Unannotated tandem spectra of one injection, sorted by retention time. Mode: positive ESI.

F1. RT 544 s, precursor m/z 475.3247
475.3247 <1.00> 474.2741 <0.49> 475.2750 <0.12> 474.2217 <0.01>

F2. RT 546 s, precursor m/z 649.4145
649.4124 <1.00>

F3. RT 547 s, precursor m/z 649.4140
649.4113 <1.00>

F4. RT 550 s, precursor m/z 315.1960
315.1990 <1.00> 187.1113 <0.44> 269.1891 <0.08> 118.0860 <0.06> 283.1678 <0.04>
297.1827 <0.04> 295.0149 <0.04> 199.1110 <0.03> 227.1420 <0.03> 265.1938 <0.03>
95.0846 <0.03> 213.1266 <0.02> 109.1007 <0.02> 255.1734 <0.02> 241.1575 <0.02>
121.1001 <0.02> 297.2205 <0.02> 112.9628 <0.02> 199.1481 <0.02> 241.1222 <0.02>
227.1769 <0.02> 186.1290 <0.02> 223.1477 <0.02> 255.1356 <0.02> 222.1871 <0.01>
257.1871 <0.01> 264.7180 <0.01> 303.6961 <0.01> 131.0849 <0.01> 147.0793 <0.01>
96.9088 <0.01> 73.8925 <0.01>

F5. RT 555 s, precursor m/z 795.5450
795.5416 <1.00> 795.7234 <0.03>

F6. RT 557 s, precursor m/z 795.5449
795.5417 <1.00> 795.6707 <0.04> 795.7242 <0.04>

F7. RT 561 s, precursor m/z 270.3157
270.3147 <1.00> 270.0459 <0.64> 270.0929 <0.08> 270.2433 <0.07> 270.1283 <0.04>
270.1858 <0.02> 269.0375 <0.01>

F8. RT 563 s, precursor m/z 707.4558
707.4526 <1.00>

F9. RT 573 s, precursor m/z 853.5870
853.5828 <1.00> 853.7874 <0.03>

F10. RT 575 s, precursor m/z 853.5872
853.5828 <1.00> 853.7874 <0.04> 853.7230 <0.03>

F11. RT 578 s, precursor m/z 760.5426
145.0853 <1.00> 73.0643 <0.43> 87.0435 <0.07>

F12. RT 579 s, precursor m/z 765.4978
765.4943 <1.00>

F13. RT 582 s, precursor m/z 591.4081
591.4060 <1.00>

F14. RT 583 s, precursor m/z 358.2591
358.0687 <1.00> 357.0703 <0.46> 358.1238 <0.25> 358.3423 <0.16> 358.2786 <0.16>
358.2142 <0.07> 357.1154 <0.06>

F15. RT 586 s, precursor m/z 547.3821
547.3801 <1.00>

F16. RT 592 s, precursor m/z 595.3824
595.3798 <1.00>

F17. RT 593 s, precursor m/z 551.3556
551.3536 <1.00>

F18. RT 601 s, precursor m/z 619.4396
619.4372 <1.00>

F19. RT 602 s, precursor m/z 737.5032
737.4996 <1.00> 737.6627 <0.03> 737.6146 <0.03>

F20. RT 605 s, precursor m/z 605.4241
605.4210 <1.00>

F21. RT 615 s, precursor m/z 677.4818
677.4784 <1.00> 677.6218 <0.03> 677.5763 <0.03>

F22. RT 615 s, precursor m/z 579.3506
579.3486 <1.00>

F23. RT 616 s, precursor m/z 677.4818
677.4786 <1.00>

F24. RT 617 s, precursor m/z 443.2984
443.2893 <1.00> 443.3309 <0.27>

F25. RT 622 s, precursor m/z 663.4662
663.4626 <1.00> 311.2948 <0.01>

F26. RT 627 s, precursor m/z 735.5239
735.5198 <1.00>

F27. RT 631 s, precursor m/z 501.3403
501.3426 <1.00> 245.0986 <0.01>

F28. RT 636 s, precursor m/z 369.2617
369.2599 <1.00> 368.4242 <0.15> 369.4265 <0.07> 369.2946 <0.06>

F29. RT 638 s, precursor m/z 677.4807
677.4782 <1.00> 677.5762 <0.03> 677.6212 <0.03>

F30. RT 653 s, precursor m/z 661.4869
661.4842 <1.00>

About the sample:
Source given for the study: environmental samples
Acquired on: LTQ Orbitrap Elite
Sample: method: LC-MS/MS positive mode, LTQ Orbitrap Elite; latitude and longitude as deposited: 32.55 N, 117.08 W; site: Tijuana River; setting: river water (Tijuana River); extract: PPL solid-phase extraction; material: seawater or river water
Project: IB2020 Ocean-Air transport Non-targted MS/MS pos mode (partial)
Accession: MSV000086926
